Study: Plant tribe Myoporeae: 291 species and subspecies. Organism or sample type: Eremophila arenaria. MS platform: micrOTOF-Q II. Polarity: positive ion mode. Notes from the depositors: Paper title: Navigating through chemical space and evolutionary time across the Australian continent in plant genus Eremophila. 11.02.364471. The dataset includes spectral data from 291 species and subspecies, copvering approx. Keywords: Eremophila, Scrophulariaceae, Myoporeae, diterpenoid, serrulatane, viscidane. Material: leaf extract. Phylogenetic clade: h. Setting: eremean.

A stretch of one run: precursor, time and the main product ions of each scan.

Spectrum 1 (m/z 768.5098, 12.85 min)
strong (>30%): 376.260 393.286
medium (5-30%): 377.264 394.285
weak (<5%): 86.097 209.122 378.266 394.427 396.287 432.202

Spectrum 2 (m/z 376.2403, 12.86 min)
strong (>30%): 209.126 292.200 293.187 302.185
medium (5-30%): 126.056 210.120 218.129 274.194 275.180 294.193 303.188 358.248 359.254
weak (<5%): 208.137 219.142 304.187 349.271

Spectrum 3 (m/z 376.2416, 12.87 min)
strong (>30%): 209.126 292.200 293.188 302.185
medium (5-30%): 126.052 208.140 210.125 218.127 275.181 276.177 294.209 303.187 358.245 359.245
weak (<5%): 57.081 219.111

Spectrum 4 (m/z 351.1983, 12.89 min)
strong (>30%): 105.071 145.101 191.106
medium (5-30%): 81.070 91.054 107.086 119.085 121.099 133.099 135.118 143.085 146.103 147.082 161.095 161.132 163.112 173.093 179.140 192.113 207.135 269.195 297.183

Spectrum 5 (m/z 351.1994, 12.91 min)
strong (>30%): 145.102 191.107
medium (5-30%): 69.070 91.055 93.070 105.072 119.085 121.104 131.085 133.103 135.044 135.115 147.115 149.057 161.098 161.135 163.111 173.096 179.146 192.107 207.138 209.117

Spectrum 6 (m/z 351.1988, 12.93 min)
strong (>30%): 105.069 145.101 161.129 191.109 207.135
medium (5-30%): 69.069 81.071 91.056 93.070 95.085 107.089 119.094 121.102 135.116 147.080 151.076 163.113 173.097 179.139 192.110 225.150 269.189

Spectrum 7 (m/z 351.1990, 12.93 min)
strong (>30%): 91.054 105.070 145.103 191.108 207.141
medium (5-30%): 81.069 93.071 109.101 119.084 121.102 131.083 133.101 135.115 146.101 147.080 151.077 161.133 163.112 179.142 192.107 225.144 297.182

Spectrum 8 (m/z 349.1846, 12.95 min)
strong (>30%): 105.067 145.100 191.106
medium (5-30%): 81.070 91.053 93.068 107.084 119.083 121.102 133.099 135.115 147.079 151.074 161.093 161.130 163.114 173.103 179.110 179.143 189.125 207.137 223.137

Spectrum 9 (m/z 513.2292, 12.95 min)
strong (>30%): 223.132 303.193 331.190 349.202
medium (5-30%): 81.072 105.070 145.101 147.046 163.115 183.111 189.090 191.108 197.126 209.113 224.131 239.185 285.186 286.181 304.201 313.181 332.195 350.207

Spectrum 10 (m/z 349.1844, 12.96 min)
strong (>30%): 81.069 105.071 145.100 191.107
medium (5-30%): 91.054 95.085 107.083 119.086 121.100 135.112 143.087 147.079 147.118 161.094 161.127 163.110 173.098 177.125 192.111 207.133 223.130 225.149

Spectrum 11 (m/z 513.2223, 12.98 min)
strong (>30%): 191.106 223.132 285.183 303.195 331.189
medium (5-30%): 81.070 85.064 93.072 145.098 147.045 173.093 183.115 189.091 209.114 224.135 229.119 267.173 286.186 304.205 313.174 349.206 350.193

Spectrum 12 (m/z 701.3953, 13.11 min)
strong (>30%): 315.195 333.205
medium (5-30%): 191.102 209.120 225.149 287.202 316.193 334.210 351.208
weak (<5%): 105.066 145.095 210.140 226.157 231.154 287.251 289.231 297.183 303.187 305.203 317.213 335.218 349.188

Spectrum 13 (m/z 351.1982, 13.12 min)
strong (>30%): 105.071 145.101 161.131 179.141 191.107
medium (5-30%): 69.069 81.069 91.054 93.070 107.085 121.102 131.084 133.103 135.119 143.087 163.113 173.098 189.127 192.112 207.137 269.186 297.182

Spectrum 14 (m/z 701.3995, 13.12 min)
strong (>30%): 315.196 333.204
medium (5-30%): 191.103 207.134 209.116 287.204 288.201 297.184 316.200 334.207 351.211 352.227
weak (<5%): 145.102 163.105 179.145 225.149 287.256 298.188 305.204 331.186 335.223 349.197

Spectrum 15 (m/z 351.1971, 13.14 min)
strong (>30%): 105.071 145.101 191.107
medium (5-30%): 81.069 91.056 93.069 121.101 125.094 131.088 135.040 146.104 147.080 147.113 151.073 161.132 163.111 173.096 179.143 192.109 207.136 269.195 297.182

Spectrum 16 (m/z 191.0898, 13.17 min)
strong (>30%): 79.054 91.053 105.070 117.071 135.044 145.099
medium (5-30%): 65.054 67.055 77.037 81.068 93.069 103.054 107.052 107.083 115.054 118.074 119.084 120.089 130.078 131.083 143.088 147.080

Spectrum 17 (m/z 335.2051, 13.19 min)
strong (>30%): 145.100 191.107
medium (5-30%): 81.070 91.055 93.072 95.086 105.071 107.084 109.103 131.088 133.100 135.045 135.115 146.106 147.082 147.114 151.077 163.112 173.095 192.109 209.155 299.201

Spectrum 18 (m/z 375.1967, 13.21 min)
strong (>30%): 83.048 95.049 201.129
medium (5-30%): 67.052 96.051 107.084 113.095 119.089 133.101 173.131 175.146 191.110 191.141 202.126 203.137 219.136 219.167 241.193 269.193 315.194 316.199 333.208

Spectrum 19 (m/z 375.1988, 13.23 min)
strong (>30%): 83.049 95.048 201.128 315.195
medium (5-30%): 67.055 84.057 121.098 133.114 173.099 173.132 175.147 177.117 191.142 202.130 203.136 223.109 233.150 237.146 269.190 293.179 297.193 316.220

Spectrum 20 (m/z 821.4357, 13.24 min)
strong (>30%): 297.177 375.214 393.225
medium (5-30%): 113.096 201.133 203.144 205.162 255.153 263.166 265.143 298.180 305.209 309.168 315.191 323.193 333.202 334.214 357.206 358.212 376.217 394.232 411.241

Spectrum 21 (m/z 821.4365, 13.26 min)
strong (>30%): 297.176 375.214 376.220 393.221
medium (5-30%): 113.096 175.145 203.139 205.157 231.134 246.192 255.161 287.201 298.176 309.169 315.196 323.168 333.209 334.210 357.200 358.222 394.232 411.244

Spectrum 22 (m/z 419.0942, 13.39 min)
strong (>30%): 131.048
medium (5-30%): 103.054 132.054
weak (<5%): 104.061 133.056

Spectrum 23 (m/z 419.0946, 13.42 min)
strong (>30%): 131.049
medium (5-30%): 103.054 132.053

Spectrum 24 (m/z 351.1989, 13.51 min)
strong (>30%): 105.070 145.100 191.107
medium (5-30%): 69.070 91.053 95.087 107.084 119.086 121.100 133.099 135.118 143.088 146.104 151.075 161.135 163.109 173.095 179.144 185.133 192.113 207.139 269.188

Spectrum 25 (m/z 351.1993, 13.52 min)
strong (>30%): 105.070 121.102 145.100 161.132 179.144 191.106
medium (5-30%): 91.054 95.084 107.085 119.086 131.085 133.100 135.117 146.102 147.116 151.076 163.111 173.095 189.125 192.107 207.136 269.185

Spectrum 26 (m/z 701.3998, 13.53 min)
strong (>30%): 315.192 333.204 334.207 351.213
medium (5-30%): 145.100 179.148 191.110 209.123 225.148 287.204 297.182 305.215 305.358 316.195 317.208 331.169 352.227
weak (<5%): 335.258 593.310

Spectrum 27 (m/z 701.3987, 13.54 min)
strong (>30%): 315.195 333.206
medium (5-30%): 179.144 191.110 207.140 209.114 225.151 287.206 297.184 305.207 316.194 334.209 335.219 351.218 352.217 582.639
weak (<5%): 161.144 163.112 226.150 270.217 317.196 333.879

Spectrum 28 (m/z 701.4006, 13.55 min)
strong (>30%): 315.198 333.204 334.204
medium (5-30%): 191.105 207.140 209.129 225.150 287.200 297.183 305.206 316.195 335.225 351.216 352.235
weak (<5%): 179.139 223.136 241.194 259.169 269.195 288.204 331.205 450.752

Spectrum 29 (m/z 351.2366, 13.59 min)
strong (>30%): 145.101 191.105
medium (5-30%): 81.069 91.054 93.069 95.085 105.072 107.086 109.106 119.086 121.098 131.084 133.098 135.116 161.132 163.116 173.093 179.139 192.105 259.210 269.188 297.179

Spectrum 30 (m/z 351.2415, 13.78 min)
strong (>30%): 91.055 133.099 145.101 191.106 299.204
medium (5-30%): 79.055 81.071 93.071 95.085 105.070 107.086 109.099 119.085 121.102 135.117 147.116 149.058 159.114 161.127 163.112 173.093 259.207

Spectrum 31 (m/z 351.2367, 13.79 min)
strong (>30%): 105.068 145.100 147.117 191.106
medium (5-30%): 79.053 81.069 91.053 93.071 95.089 107.086 109.102 119.083 131.088 133.102 135.116 159.115 185.129 209.148 253.191 259.196 260.206 299.202

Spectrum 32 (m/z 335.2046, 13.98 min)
strong (>30%): 95.085 105.070 109.102 145.102 147.079 191.104
medium (5-30%): 69.068 79.052 81.071 91.055 93.069 96.091 107.082 119.085 133.098 135.116 147.115 149.066 161.095 161.144 163.108 173.097

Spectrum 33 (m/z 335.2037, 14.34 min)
strong (>30%): 91.056 105.069 145.102 173.098 191.106
medium (5-30%): 79.054 81.069 93.071 95.083 107.087 109.099 121.102 133.097 135.042 135.119 146.107 147.115 163.112 175.113 192.106 209.156 299.198

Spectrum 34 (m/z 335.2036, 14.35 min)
strong (>30%): 145.101 191.106
medium (5-30%): 79.053 81.068 91.054 93.068 95.084 105.072 107.084 109.103 119.086 131.084 133.100 135.115 146.104 147.117 163.112 173.098 175.109 192.108 209.156 299.203

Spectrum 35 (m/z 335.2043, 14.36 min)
strong (>30%): 145.101 191.106
medium (5-30%): 79.053 81.069 91.053 93.071 95.085 105.071 107.086 109.101 119.083 121.102 135.115 146.103 147.081 147.114 149.095 163.110 173.099 175.111 209.149 299.200

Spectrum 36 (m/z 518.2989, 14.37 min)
strong (>30%): 104.107 184.074
medium (5-30%): 86.097 105.113 185.073 247.174 258.100 501.340
weak (<5%): 271.210 500.321

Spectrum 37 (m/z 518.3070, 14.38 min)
strong (>30%): 104.108 184.072
medium (5-30%): 86.094 87.100 105.106 147.048 185.073 500.308

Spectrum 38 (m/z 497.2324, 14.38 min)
strong (>30%): 191.106
medium (5-30%): 91.053 105.070 107.082 109.100 121.018 145.099 147.046 161.094 163.112 173.093 173.123 184.095 192.110 209.112 210.123 211.132 287.219 297.183 299.190 315.196

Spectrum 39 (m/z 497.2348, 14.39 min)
strong (>30%): 191.106
medium (5-30%): 93.067 105.069 107.046 125.090 135.041 145.099 147.042 147.078 147.114 148.049 165.060 173.094 192.109 207.135 209.112 209.151 269.226 297.187 299.206 315.196
weak (<5%): 211.233

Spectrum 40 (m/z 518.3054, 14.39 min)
strong (>30%): 104.108 184.074
medium (5-30%): 86.094 185.080 258.108 319.916 500.292 500.395 501.319

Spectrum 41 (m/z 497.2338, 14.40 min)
strong (>30%): 191.106
medium (5-30%): 147.044 173.096 192.110 207.142 209.120
weak (<5%): 91.055 105.069 107.085 145.108 147.115 163.118 165.054 191.045 192.211 211.149 217.122 257.146 287.198 297.188 315.200

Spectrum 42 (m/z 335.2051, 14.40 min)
strong (>30%): 91.054 93.070 105.069 109.101 145.100 147.082 191.106
medium (5-30%): 69.068 81.070 95.084 107.085 119.084 127.110 131.087 133.100 135.045 135.115 146.106 147.111 151.074 209.153 299.204

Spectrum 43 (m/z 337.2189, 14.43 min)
strong (>30%): 69.071 81.070 93.069 95.085 105.070 107.086 109.102 119.086 121.101 133.102 135.116 145.100 147.080 147.116 149.132 191.107
medium (5-30%): 67.054 79.055 91.054 111.115 123.116 149.060

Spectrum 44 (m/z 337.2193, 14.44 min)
strong (>30%): 69.069 79.053 81.069 93.069 95.085 105.070 107.085 109.101 121.102 133.101 135.117 145.100 147.081 147.116 149.135
medium (5-30%): 67.054 91.054 111.116 119.086 123.117 131.084 191.106

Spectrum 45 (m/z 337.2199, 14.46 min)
strong (>30%): 69.070 81.070 93.070 95.085 105.071 107.085 109.101 121.101 133.101 135.116 145.101 147.081 147.115 149.132
medium (5-30%): 67.053 79.054 91.054 111.117 119.085 123.116 131.087 149.059

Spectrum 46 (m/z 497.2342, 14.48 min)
strong (>30%): 191.106
medium (5-30%): 91.055 145.101 147.046 163.110 192.111 209.117 315.188
weak (<5%): 81.071 105.069 107.088 135.115 147.114 165.056 173.092 189.092 207.137 269.189 287.198 297.185

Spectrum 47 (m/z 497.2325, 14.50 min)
strong (>30%): 191.106
medium (5-30%): 91.054 145.101 147.044 192.110 209.118 315.196
weak (<5%): 105.068 147.115 163.112 173.097 207.137 210.127 269.188 297.186 316.191

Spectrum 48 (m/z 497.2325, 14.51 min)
strong (>30%): 191.107
medium (5-30%): 91.055 145.101 147.044 163.111 173.095 192.109 209.119
weak (<5%): 105.070 107.086 125.096 135.045 147.116 148.046 207.138 269.188 297.182 315.199

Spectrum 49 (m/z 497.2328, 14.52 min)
strong (>30%): 191.107
medium (5-30%): 91.055 145.101 147.045 163.112 173.099 192.111 209.118
weak (<5%): 105.071 107.083 135.045 147.113 207.139 287.198 297.185 315.194

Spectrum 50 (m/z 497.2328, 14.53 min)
strong (>30%): 191.106
medium (5-30%): 91.054 145.100 147.044 163.112 192.111 209.116
weak (<5%): 105.069 107.085 147.116 161.095 173.095 207.138 287.201 315.195

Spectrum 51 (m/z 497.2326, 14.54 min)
strong (>30%): 191.106
medium (5-30%): 91.054 145.101 147.043 163.112 173.096 192.109 209.118 315.194
weak (<5%): 105.069 107.085 147.114 148.048 149.057 165.053 207.136 210.119 269.189 287.199 297.182

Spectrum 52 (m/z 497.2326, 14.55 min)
strong (>30%): 191.106
medium (5-30%): 91.054 145.101 147.044 163.110 173.095 192.110 209.117 315.192
weak (<5%): 105.069 107.085 147.116 207.139 210.119 297.182

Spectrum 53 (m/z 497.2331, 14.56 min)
strong (>30%): 191.107
medium (5-30%): 91.054 145.100 147.043 163.111 173.096 192.109 209.117
weak (<5%): 105.071 147.116 207.135 210.120 269.189 287.199 297.184 315.195

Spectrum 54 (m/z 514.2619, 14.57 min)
strong (>30%): 191.107 209.118
medium (5-30%): 91.054 147.041 147.114 192.117 210.122 287.198 315.196
weak (<5%): 83.047 105.071 121.099 149.059 155.110 159.108 161.097 163.110 173.098

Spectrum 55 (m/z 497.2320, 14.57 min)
strong (>30%): 191.107
medium (5-30%): 91.054 145.102 147.044 163.112 192.110 209.117 315.197
weak (<5%): 105.069 107.085 147.116 173.095 207.138 269.186 297.186

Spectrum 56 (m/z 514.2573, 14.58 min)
strong (>30%): 191.106 209.117
medium (5-30%): 145.102 147.046 147.110 173.098 192.111
weak (<5%): 91.055 143.090 149.055 163.108 315.215

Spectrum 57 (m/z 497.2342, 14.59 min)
strong (>30%): 191.106
medium (5-30%): 91.054 145.101 147.044 173.095 192.110 209.117 315.194
weak (<5%): 105.069 107.086 135.045 147.116 148.046 163.112 207.137 210.119 287.202 297.183

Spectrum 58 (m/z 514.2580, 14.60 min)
strong (>30%): 191.107
medium (5-30%): 91.055 145.100 147.040 163.118 192.109 209.116 287.202
weak (<5%): 109.117 148.117 173.100 174.112 176.213 203.092 210.120 251.103 297.219

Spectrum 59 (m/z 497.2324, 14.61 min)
strong (>30%): 191.106
medium (5-30%): 91.054 145.102 147.044 163.112 192.110 207.137 209.117 315.194
weak (<5%): 105.071 147.115 148.049 173.094 287.202 297.186

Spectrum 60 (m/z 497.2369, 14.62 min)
strong (>30%): 191.107
medium (5-30%): 91.055 145.101 147.044 163.111 173.095 192.110 209.117 315.197
weak (<5%): 105.071 107.086 147.115 148.047 207.137 269.188 287.198 297.189

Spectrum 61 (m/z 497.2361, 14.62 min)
strong (>30%): 191.107
medium (5-30%): 91.054 145.101 147.044 163.112 192.108 209.117
weak (<5%): 81.069 105.069 107.087 147.116 173.095 207.137 210.119 297.182 315.196

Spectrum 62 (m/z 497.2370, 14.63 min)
strong (>30%): 191.106
medium (5-30%): 91.054 145.101 147.043 163.111 173.096 192.109 209.117
weak (<5%): 105.070 107.085 147.116 207.138 210.121 269.196 287.200 297.185 315.191

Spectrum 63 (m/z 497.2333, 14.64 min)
strong (>30%): 191.106
medium (5-30%): 91.054 145.102 147.044 163.111 173.099 192.109 209.116
weak (<5%): 105.069 107.085 147.117 148.046 161.093 207.135 210.119 269.192 287.199 297.187 315.196
